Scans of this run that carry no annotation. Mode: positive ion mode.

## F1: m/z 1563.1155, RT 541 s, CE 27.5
804.558   7
782.570   7
781.556   5
780.555   5
746.496   5
745.485   10
722.488   6
647.511   6
622.487   15
621.488   22
598.493   7
597.490   15
184.074   100
146.982   21

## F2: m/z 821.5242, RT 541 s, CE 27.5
185.078   13
184.074   100
162.956   11
91.953   11
91.947   3
86.097   10

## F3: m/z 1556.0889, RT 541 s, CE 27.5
1499.516   11
1474.016   12
1156.282   11
978.530   10
621.491   18
576.055   10
353.463   9
327.907   9
253.166   10
184.074   100
128.564   5

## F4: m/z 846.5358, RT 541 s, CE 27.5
473.089   19
261.854   17
184.074   35
162.956   100
91.950   57
86.122   14
86.097   58

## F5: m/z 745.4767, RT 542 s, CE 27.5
736.315   20
621.485   59
529.318   16
484.137   17
270.783   14
248.168   13
230.079   15
185.077   20
184.074   100
146.982   72
95.935   12
94.928   14
91.953   90

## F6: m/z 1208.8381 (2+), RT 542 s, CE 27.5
831.570   6
830.567   17
805.562   15
804.554   40
772.501   8
771.494   18
746.485   15
745.480   46
648.507   15
647.503   46
622.491   25
621.487   100
599.506   8
489.242   5

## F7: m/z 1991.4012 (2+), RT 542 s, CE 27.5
831.580   11
830.570   27
805.558   44
804.554   91
772.502   7
771.496   17
746.483   25
745.480   62
648.506   11
647.504   34
623.495   5
622.490   39
621.487   100
599.508   9

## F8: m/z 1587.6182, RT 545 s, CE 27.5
830.563   14
805.559   13
804.554   25
780.557   23
771.496   21
746.481   15
745.481   32
721.482   22
647.503   60
622.490   45
621.488   100
597.487   56
184.074   30
146.982   67

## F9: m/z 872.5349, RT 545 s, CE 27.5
804.560   26
745.485   27
666.375   6
621.487   100
599.502   8
502.051   6
443.126   5
176.020   5
146.982   46
139.822   5
109.129   5
91.951   44
86.097   33
69.054   8

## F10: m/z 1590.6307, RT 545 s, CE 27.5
782.573   2
648.507   4
647.503   3
597.485   2
198.090   2
184.074   100
146.982   4
125.000   3

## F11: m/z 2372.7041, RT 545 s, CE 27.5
830.567   34
781.556   34
780.556   63
771.499   37
722.485   48
721.483   46
648.511   46
647.506   96
622.492   30
621.489   54
598.493   51
597.488   100
198.090   24
184.074   70

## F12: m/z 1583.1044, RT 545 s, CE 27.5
780.561   14
721.482   17
651.073   9
621.492   14
597.490   26
575.504   10
233.211   7
200.219   7
184.074   100
171.790   6
148.898   6
146.982   22
144.737   6
126.218   6

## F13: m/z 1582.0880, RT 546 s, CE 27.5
780.550   17
722.482   10
721.482   12
621.496   12
602.968   10
598.494   13
597.487   34
575.506   17
347.602   10
301.802   8
236.869   6
184.074   100
164.361   6
146.982   38

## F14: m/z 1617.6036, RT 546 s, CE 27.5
808.594   2
185.078   7
184.074   100
125.000   3

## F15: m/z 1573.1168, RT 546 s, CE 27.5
1391.052   6
781.555   21
780.555   61
723.496   7
722.481   27
721.481   49
648.513   10
598.490   24
597.487   100
576.510   14
575.503   26
198.089   8
184.074   14
146.982   60

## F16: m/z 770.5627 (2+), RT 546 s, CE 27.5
184.074   100
125.000   4

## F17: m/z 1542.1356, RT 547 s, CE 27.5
185.077   9
184.074   100
125.000   3

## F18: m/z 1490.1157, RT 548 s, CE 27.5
759.564   2
733.558   2
185.077   6
184.074   100
125.000   3

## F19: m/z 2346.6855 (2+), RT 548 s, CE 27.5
1538.114   8
831.580   14
830.566   38
804.555   10
781.556   45
780.552   100
771.494   21
722.484   20
721.481   59
647.506   37
621.489   15
598.493   20
597.487   69
575.505   18

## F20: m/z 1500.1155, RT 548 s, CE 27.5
1225.882   2
1125.758   2
799.537   2
398.928   2
207.574   2
185.078   6
184.074   100
125.000   5

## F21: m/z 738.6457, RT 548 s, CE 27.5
184.074   100
91.954   3
86.097   4

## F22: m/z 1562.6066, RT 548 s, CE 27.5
804.553   23
781.560   5
780.555   37
745.481   32
721.480   49
647.505   6
622.494   9
621.487   100
598.489   14
597.487   94
575.505   16
198.089   8
184.074   14
146.982   74

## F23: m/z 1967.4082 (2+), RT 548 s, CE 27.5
830.571   37
804.558   11
781.552   37
780.553   100
771.501   25
745.484   11
722.484   23
721.484   56
648.504   13
647.500   39
621.493   14
598.492   30
597.488   64
575.508   20

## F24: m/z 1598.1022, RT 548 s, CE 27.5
1164.022   18
797.227   17
780.554   57
771.487   17
722.482   21
721.483   46
647.500   25
623.509   15
598.494   30
597.487   100
575.505   44
474.617   14
184.074   25
146.982   54

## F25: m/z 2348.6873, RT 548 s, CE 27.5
831.574   19
782.564   14
781.561   55
780.552   59
771.495   21
722.489   28
721.484   53
648.512   34
647.505   35
598.492   59
597.486   100
575.507   16
198.089   27
184.074   62

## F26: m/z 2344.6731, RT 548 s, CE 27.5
1599.852   13
782.562   12
781.565   32
780.555   100
722.486   36
721.487   59
621.488   15
598.489   49
597.488   97
576.510   13
575.511   25
326.662   10
198.089   14
184.074   9

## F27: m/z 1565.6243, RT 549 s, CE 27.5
782.571   2
781.564   2
722.492   3
721.485   3
623.508   3
598.492   5
597.487   6
575.507   3
198.090   3
185.077   2
184.074   100
146.982   8
125.000   2

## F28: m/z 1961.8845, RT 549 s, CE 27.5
990.178   18
781.559   44
780.552   62
722.490   34
721.480   50
621.489   19
599.495   18
598.493   63
597.488   100
576.503   19
575.507   46
198.090   21
184.074   37
146.982   84

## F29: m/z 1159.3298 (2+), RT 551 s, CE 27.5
781.557   27
780.554   74
722.484   21
721.480   64
598.490   28
597.487   100
576.509   8
575.505   25
465.239   4
198.090   3

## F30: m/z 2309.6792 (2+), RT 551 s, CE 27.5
1539.113   6
1538.121   7
806.569   13
804.554   9
781.557   34
780.554   100
747.495   7
722.483   18
721.481   57
623.503   7
621.487   7
598.491   18
597.487   61
575.505   13

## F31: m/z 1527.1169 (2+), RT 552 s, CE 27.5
1149.345   23
1148.844   28
781.553   43
780.551   90
759.577   18
758.571   35
722.483   19
721.479   53
598.491   23
597.487   69
575.506   31
503.334   22
502.331   100
478.331   37

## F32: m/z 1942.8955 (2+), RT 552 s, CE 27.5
831.568   6
830.572   15
806.565   8
781.557   31
780.554   100
771.495   12
722.484   20
721.481   71
647.504   16
623.504   6
621.486   7
598.490   22
597.487   75
575.506   18

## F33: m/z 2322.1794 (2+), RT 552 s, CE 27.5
830.568   10
806.571   12
804.554   7
781.557   38
780.554   100
747.497   8
722.483   17
721.481   54
647.500   12
623.504   8
621.485   7
598.491   18
597.487   62
575.503   13

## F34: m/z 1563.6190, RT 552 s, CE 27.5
781.558   12
780.556   50
722.483   16
721.481   52
647.504   39
623.501   14
622.491   18
621.485   21
598.491   28
597.487   100
575.506   32
198.090   11
184.074   33
146.982   82

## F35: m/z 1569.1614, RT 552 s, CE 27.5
597.484   4
502.334   2
198.090   3
186.078   4
185.077   12
184.074   100
146.983   3
125.000   3

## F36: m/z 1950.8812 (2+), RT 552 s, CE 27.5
1539.112   4
1538.126   7
782.562   2
781.558   30
780.554   100
772.591   3
723.486   3
722.484   14
721.480   51
598.491   17
597.487   56
576.511   4
575.505   13
465.240   2

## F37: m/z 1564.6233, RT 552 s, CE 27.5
806.570   23
781.558   21
780.555   38
747.495   23
722.486   19
721.480   43
647.504   19
623.502   55
598.491   34
597.487   92
575.505   27
198.090   16
184.074   100
146.982   96

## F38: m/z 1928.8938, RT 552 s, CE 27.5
780.555   62
745.481   13
721.481   48
621.483   30
598.495   11
597.487   100
576.503   12
575.506   32
503.334   11
502.331   52
478.331   20
198.090   34
184.073   22
146.982   42

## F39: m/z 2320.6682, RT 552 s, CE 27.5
2101.885   7
804.568   10
781.557   18
780.555   64
745.480   9
722.488   9
721.480   53
621.490   20
598.492   19
597.489   100
576.511   7
575.504   23
198.089   14
184.073   16

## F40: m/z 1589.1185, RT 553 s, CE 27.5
830.572   32
781.558   28
780.557   42
771.506   24
722.487   22
721.484   35
648.511   38
647.504   58
598.496   39
597.486   69
576.511   15
575.510   30
184.074   57
146.982   100

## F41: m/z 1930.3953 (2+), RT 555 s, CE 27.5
1538.115   6
807.571   4
806.570   20
804.553   6
781.557   26
780.554   100
747.496   13
722.485   13
721.481   62
623.503   14
621.487   6
598.490   14
597.487   73
575.505   14

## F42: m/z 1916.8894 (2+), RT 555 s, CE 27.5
1539.120   5
1538.117   6
782.556   3
781.557   31
780.554   100
772.585   3
722.483   19
721.480   62
598.490   18
597.487   72
576.508   4
575.505   15
465.243   2

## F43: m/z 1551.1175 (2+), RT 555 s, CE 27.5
807.571   8
806.568   29
781.557   30
780.554   100
747.496   21
722.483   19
721.480   71
624.505   7
623.503   28
601.520   6
598.491   25
597.487   90
576.508   5
575.505   19

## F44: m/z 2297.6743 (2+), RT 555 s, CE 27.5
1540.110   3
1539.130   8
1538.127   6
782.559   9
781.557   53
780.554   100
772.590   5
723.487   5
722.483   30
721.480   59
598.490   29
597.487   66
576.509   6
575.505   12

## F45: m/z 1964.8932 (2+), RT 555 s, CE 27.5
807.573   7
806.570   21
782.562   5
781.557   40
780.554   100
747.494   10
722.485   15
721.481   56
624.506   5
623.502   12
598.492   16
597.487   63
575.508   13
465.239   4

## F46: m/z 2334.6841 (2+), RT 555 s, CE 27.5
3496.227   8
830.567   8
806.571   34
804.556   12
782.557   10
781.561   37
780.554   100
747.499   16
722.484   19
721.481   57
623.503   16
598.490   18
597.485   55
575.508   12

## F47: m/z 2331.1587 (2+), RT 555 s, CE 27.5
2335.413   8
1834.991   8
1567.099   8
1539.128   11
1525.606   8
1339.267   9
781.558   57
780.553   100
722.484   25
721.483   73
598.492   19
597.487   66
575.505   17
537.626   9

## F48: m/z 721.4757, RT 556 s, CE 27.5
605.602   6
597.485   39
575.504   10
306.955   5
260.762   5
184.074   22
183.001   5
159.128   4
146.982   100
99.015   5
95.086   8
91.956   8
91.950   29
67.055   5

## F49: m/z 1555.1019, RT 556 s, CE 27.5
781.556   12
780.551   20
722.486   10
721.480   22
623.499   9
598.489   22
597.489   46
575.507   14
502.332   14
478.334   7
198.089   10
185.077   9
184.074   100
146.982   37

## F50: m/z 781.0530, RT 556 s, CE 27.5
722.480   3
721.479   10
598.490   9
597.487   44
576.507   4
575.505   19
146.982   100
109.102   4
95.086   3
91.954   12
91.948   7
86.097   31
81.070   4
71.086   3

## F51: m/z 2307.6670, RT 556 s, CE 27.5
1169.828   26
780.550   53
721.482   53
598.493   39
597.487   100
575.506   32
489.215   16
475.328   16
453.819   17
331.502   16
314.757   14
284.751   13
198.089   21
184.074   78

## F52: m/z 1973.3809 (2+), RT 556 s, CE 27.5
942.034   9
807.572   13
806.572   26
782.556   10
781.557   49
780.553   100
747.500   17
722.488   22
721.480   63
624.514   9
623.504   28
598.494   26
597.485   73
575.501   9

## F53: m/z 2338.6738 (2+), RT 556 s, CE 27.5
1779.941   11
807.575   12
806.570   47
782.567   11
781.559   46
780.552   100
748.497   11
747.494   15
722.484   28
721.483   52
623.503   23
598.492   18
597.489   68
487.344   10

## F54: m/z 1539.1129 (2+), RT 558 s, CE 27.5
1539.103   3
782.558   4
781.557   68
780.554   100
723.484   3
722.484   41
721.481   75
598.490   47
597.487   94
576.508   11
575.505   20
465.239   3

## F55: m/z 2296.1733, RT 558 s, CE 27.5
1274.639   8
907.807   7
781.558   9
780.552   82
722.485   9
721.479   80
651.988   7
597.488   100
575.505   27
550.692   7
372.283   8
229.622   6
198.090   13
184.074   25

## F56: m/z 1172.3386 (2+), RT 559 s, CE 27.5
807.573   12
806.569   33
781.557   27
780.554   73
748.499   10
747.496   31
722.483   22
721.480   66
624.506   14
623.503   58
601.522   13
598.492   28
597.487   100
575.506   24

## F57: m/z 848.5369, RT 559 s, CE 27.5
819.648   3
780.554   26
738.295   3
721.479   36
597.487   91
575.507   28
465.240   5
382.977   2
263.239   3
184.074   3
146.982   100
95.086   3
91.952   7
86.097   40

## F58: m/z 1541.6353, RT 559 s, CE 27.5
598.489   3
597.489   2
198.090   2
185.078   2
184.074   100
146.982   5
125.000   3

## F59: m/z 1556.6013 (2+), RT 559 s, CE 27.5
2540.208   29
1685.636   27
1244.193   23
806.569   49
781.561   59
780.557   100
747.497   28
722.481   38
721.480   51
623.505   54
598.491   50
597.484   89
575.507   30
502.332   55

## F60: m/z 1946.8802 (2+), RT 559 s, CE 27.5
807.569   25
806.572   42
784.594   12
781.557   49
780.554   100
747.493   23
723.482   11
722.486   20
721.480   55
624.506   19
623.502   33
598.492   29
597.487   64
575.508   12

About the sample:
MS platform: Thermo Q Exactive Orbitrap
Study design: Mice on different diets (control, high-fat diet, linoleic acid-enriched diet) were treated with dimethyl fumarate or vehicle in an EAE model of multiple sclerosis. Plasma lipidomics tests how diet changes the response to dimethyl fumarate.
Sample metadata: run type: pooled QC; material: Blood (plasma); chromatography: Reversed phase; Thermo Acclaim C30 (150 x 2.1mm,3um)
Data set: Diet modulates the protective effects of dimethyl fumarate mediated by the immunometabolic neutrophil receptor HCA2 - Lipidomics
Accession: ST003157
